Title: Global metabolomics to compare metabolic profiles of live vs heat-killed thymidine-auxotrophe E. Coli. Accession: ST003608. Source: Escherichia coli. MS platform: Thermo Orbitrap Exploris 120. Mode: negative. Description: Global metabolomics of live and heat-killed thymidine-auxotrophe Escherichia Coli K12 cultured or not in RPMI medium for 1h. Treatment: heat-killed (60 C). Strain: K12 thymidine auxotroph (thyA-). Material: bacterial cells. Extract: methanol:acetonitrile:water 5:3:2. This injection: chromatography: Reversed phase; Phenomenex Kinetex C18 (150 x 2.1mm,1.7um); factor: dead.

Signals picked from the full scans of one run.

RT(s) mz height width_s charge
127 923.514 2.7e5 4 -
127 167.144 2.5e5 1 -
127 429.333 2.4e5 2 -
127 343.231 1.5e5 2 -
127 873.490 2.5e5 2 -
127 522.390 1.9e5 5 -
127 453.288 1.9e5 4 -
127 129.056 1.8e5 1 -
127 379.104 1.6e5 2 -
128 545.264 2.7e5 12 -
128 93.824 2.2e5 1 -
128 590.339 2.1e5 1 -
128 401.273 1.6e5 2 -
128 494.289 6.8e5 2 -
128 412.173 5.4e5 3 -
128 551.190 5.1e5 5 -
128 375.278 4.6e5 5 -
128 257.212 3.7e5 4 -
128 112.566 3.4e5 3 -
128 305.186 2.7e5 4 -
128 372.140 2.5e5 3 -
128 295.086 2.3e5 7 -
128 518.250 2.2e5 3 -
128 363.275 2.0e5 4 -
128 532.266 3.1e5 3 -
128 324.151 2.9e5 2 -
128 65.014 2.6e5 5 -
128 526.203 2.4e5 8 -
128 384.173 2.0e5 2 -
128 924.517 1.9e5 2 -
128 97.579 1.9e5 7 -
128 593.390 1.9e5 9 -
128 821.546 1.5e5 4 -
128 413.166 4.1e5 13 -
128 199.170 2.0e5 7 -
128 372.294 1.7e5 3 -
128 404.328 1.5e5 4 -
129 390.335 1.9e5 2 -
129 389.350 1.6e5 3 -
129 418.272 1.1e5 3 -
129 83.025 4.0e5 2 -
129 253.144 2.2e5 3 -
129 341.181 1.9e5 4 -
129 299.223 1.5e5 2 -
129 97.328 7.5e5 4 -
129 408.269 6.7e5 13 -
129 83.050 3.5e5 2 -
129 766.524 2.6e5 1 -
129 731.568 2.5e5 1 -
129 241.217 2.5e5 13 -
129 430.182 2.4e5 5 -
129 385.154 2.0e5 11 -
129 225.150 5.2e5 3 -
129 318.905 3.1e5 2 -
129 127.040 3.1e5 1 -
129 466.847 2.7e5 2 -
129 488.895 1.8e5 2 -
130 430.871 6.0e5 1 -
130 378.294 5.9e5 20 -
130 339.236 4.4e5 2 -
130 256.236 4.1e5 26 -
130 426.877 3.4e5 2 -
130 464.851 3.2e5 1 -
130 183.139 3.2e5 3 -
130 510.218 3.0e5 5 -
130 389.341 2.7e5 6 -
130 432.868 2.5e5 2 -
130 390.294 2.5e5 2 -
130 406.307 2.2e5 10 -
130 435.278 1.9e5 6 -
130 417.268 5.5e5 7 -
130 403.252 4.3e5 4 -
130 548.425 2.9e5 6 -
130 134.897 2.8e5 3 -
130 365.234 2.2e5 6 -
130 487.269 2.1e5 3 -
130 439.183 2.0e5 4 -
130 480.120 1.8e5 2 -
130 135.042 1.4e5 2 -
130 781.591 1.3e5 2 -
130 91.022 4.6e5 2 -
130 389.283 3.9e5 2 -
130 93.021 2.4e5 9 -
130 94.925 2.3e5 2 -
130 384.178 1.6e5 2 -
130 147.959 1.4e5 2 -
130 673.563 1.2e5 2 -
130 128.010 1.2e5 2 -
131 314.078 6.2e5 1 -
131 297.047 4.8e5 1 -
131 580.360 3.8e5 12 -
131 611.329 3.2e5 8 -
131 281.249 2.4e5 5 -
131 93.824 2.4e5 3 -
131 503.163 2.4e5 9 -
131 619.478 1.6e5 2 -
131 537.311 1.6e5 2 -
131 595.450 1.1e5 3 -
131 645.532 6.2e5 2 1
131 381.195 6.0e5 10 -
